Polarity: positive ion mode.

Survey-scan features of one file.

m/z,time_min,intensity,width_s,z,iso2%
157.035,18.53,5.1e0,6,-,-
186.965,18.54,3.3e1,4,-,-
143.963,18.54,2.8e1,6,-,-
107.959,18.55,1.2e1,4,-,-
114.077,18.55,1.1e1,9,-,-
584.658,18.55,2.0e0,5,-,-
100.937,18.56,1.4e1,5,-,-
144.989,18.56,7.8e0,4,-,-
141.008,18.56,5.1e0,6,-,-
133.936,18.56,4.1e0,4,-,-
211.946,18.56,4.1e0,8,-,-
145.933,18.57,3.2e1,6,-,-
159.964,18.57,1.6e1,5,-,-
131.974,18.57,1.1e1,3,-,-
146.941,18.60,1.3e1,4,-,-
142.968,18.60,2.6e1,6,-,-
107.952,18.60,2.4e1,4,-,-
230.891,18.60,6.1e0,3,-,-
102.085,18.60,4.1e0,4,-,-
158.967,18.61,9.2e1,2,-,-
261.901,18.61,3.0e0,4,-,-
393.758,18.63,2.0e0,3,-,-
131.929,18.65,8.1e0,4,-,-
101.969,18.65,5.1e0,4,-,-
241.886,18.65,1.1e1,5,-,-
431.778,18.65,3.0e0,3,-,-
100.934,18.67,1.4e1,4,-,-
131.978,18.67,5.1e0,5,-,-
101.038,18.67,3.7e0,4,-,-
117.939,18.68,3.3e1,5,-,-
145.935,18.68,2.8e1,6,-,-
140.964,18.68,9.1e0,3,-,-
103.961,18.69,4.1e0,6,-,-
125.974,18.69,2.0e0,5,-,-
149.947,18.70,7.1e0,6,-,-
114.078,18.71,4.5e0,5,-,-
130.971,18.71,4.4e1,13,-,-
128.953,18.71,4.4e1,2,-,-
126.968,18.71,6.1e0,3,-,-
146.968,18.72,1.2e1,3,-,-
260.882,18.73,6.1e0,4,-,-
118.948,18.74,5.2e1,10,-,-
139.976,18.75,2.5e1,6,-,-
142.965,18.75,2.4e1,9,-,-
203.053,18.75,2.0e0,3,-,-
131.926,18.76,8.1e0,6,-,-
253.841,18.76,4.1e0,4,-,-
111.973,18.76,9.1e0,4,-,-
164.100,18.76,2.0e0,6,-,-
149.952,18.77,1.1e1,4,-,-
176.979,18.77,5.1e0,4,-,-
112.962,18.78,6.1e0,3,-,-
258.893,18.79,2.1e1,8,-,-
251.900,18.79,3.0e0,3,-,-
128.956,18.82,4.4e1,8,-,-
140.962,18.82,6.0e0,5,-,-
158.968,18.83,7.7e1,5,-,-
102.097,18.83,6.1e0,4,-,-
184.976,18.83,4.1e0,4,-,-
156.001,18.83,3.0e0,3,-,-
227.916,18.83,2.0e0,3,-,-
117.942,18.84,3.3e1,3,-,-
435.817,18.84,2.0e0,4,-,-
235.868,18.85,1.0e1,3,-,-
114.072,18.85,7.1e0,6,-,-
101.960,18.85,6.1e0,5,-,-
103.950,18.86,3.0e0,4,-,-
141.008,18.86,2.0e0,3,-,-
143.965,18.87,3.1e1,13,-,-
126.959,18.87,8.0e0,7,-,-
513.818,18.87,2.0e0,4,-,-
130.973,18.90,4.5e1,7,-,-
107.957,18.90,2.2e1,2,-,-
118.944,18.91,4.4e1,7,-,-
154.987,18.91,7.1e0,5,-,-
218.881,18.91,3.0e0,4,-,-
135.950,18.93,2.9e1,18,-,-
223.072,18.93,4.1e0,3,-,-
157.057,18.93,2.0e0,5,-,-
158.968,18.94,6.8e1,8,-,-
189.881,18.95,2.0e0,5,-,-
193.931,18.96,1.4e1,6,-,-
265.893,18.96,2.0e0,5,-,-
186.963,18.97,2.6e1,5,-,-
161.961,18.97,2.0e0,4,-,-
111.026,18.98,6.5e0,7,-,-
115.989,18.98,4.1e0,6,-,-
363.827,18.98,3.0e0,3,-,-
118.947,18.98,4.7e1,5,-,-
117.940,18.99,4.0e1,6,-,-
154.964,19.01,7.6e0,6,-,-
142.967,19.02,2.4e1,5,-,-
129.053,19.02,6.1e0,5,-,-
175.043,19.03,4.1e0,4,-,-
218.854,19.04,2.0e0,3,-,-
126.964,19.06,5.1e0,6,-,-
101.975,19.06,4.1e0,3,-,-
144.964,19.07,6.1e0,4,-,-
153.950,19.07,3.4e0,7,-,-
131.935,19.07,3.0e0,7,-,-
146.940,19.08,1.5e1,6,-,-
159.970,19.09,1.4e1,3,-,-
128.039,19.10,4.1e0,5,-,-
210.930,19.10,4.1e0,3,-,-
195.922,19.12,6.1e0,4,-,-
276.913,19.12,3.0e0,3,-,-
107.952,19.13,1.9e1,4,-,-
100.929,19.13,9.1e0,6,-,-
145.940,19.14,4.6e1,4,-,-
114.080,19.14,7.1e0,4,-,-
130.972,19.14,2.4e1,5,-,-
105.958,19.14,5.1e0,4,-,-
147.967,19.14,3.0e0,4,-,-
128.958,19.15,3.5e1,8,-,-
163.100,19.16,1.1e1,3,-,-
135.954,19.17,3.6e1,4,-,-
101.970,19.17,6.1e0,4,-,-
114.979,19.18,6.1e0,3,-,-
118.948,19.19,4.7e1,7,-,-
171.155,19.19,6.1e0,5,-,-
114.085,19.20,4.1e0,2,-,-
170.915,19.20,3.0e0,5,-,-
183.953,19.20,3.0e0,2,-,-
415.740,19.20,6.3e0,4,-,-
117.938,19.21,4.4e1,8,-,-
128.031,19.21,5.1e0,4,-,-
100.932,19.22,1.1e1,5,-,-
119.953,19.22,3.0e0,6,-,-
149.043,19.25,7.1e0,4,-,-
111.973,19.25,7.1e0,5,-,-
116.956,19.25,5.1e0,4,-,-
276.927,19.25,3.0e0,5,-,-
101.046,19.25,3.0e0,4,-,-
143.963,19.25,2.2e1,5,-,-
159.969,19.26,1.4e1,6,-,-
149.051,19.26,5.8e0,5,-,-
101.939,19.26,3.0e0,3,-,-
158.004,19.29,3.0e0,6,-,-
163.942,19.30,1.5e1,7,-,-
149.950,19.31,8.1e0,4,-,-
276.927,19.31,3.0e0,5,-,-
128.954,19.32,3.6e1,11,-,-
213.921,19.33,2.0e0,5,-,-
163.948,19.34,1.8e1,5,-,-
258.901,19.34,1.6e1,5,-,-
117.939,19.36,4.1e1,9,-,-
101.973,19.36,4.1e0,6,-,-
107.955,19.37,2.3e1,5,-,-
147.934,19.38,7.1e0,3,-,-
300.894,19.38,3.0e0,4,-,-
101.044,19.40,5.1e0,3,-,-
158.967,19.42,5.5e1,18,-,-
171.150,19.45,3.0e0,3,-,-
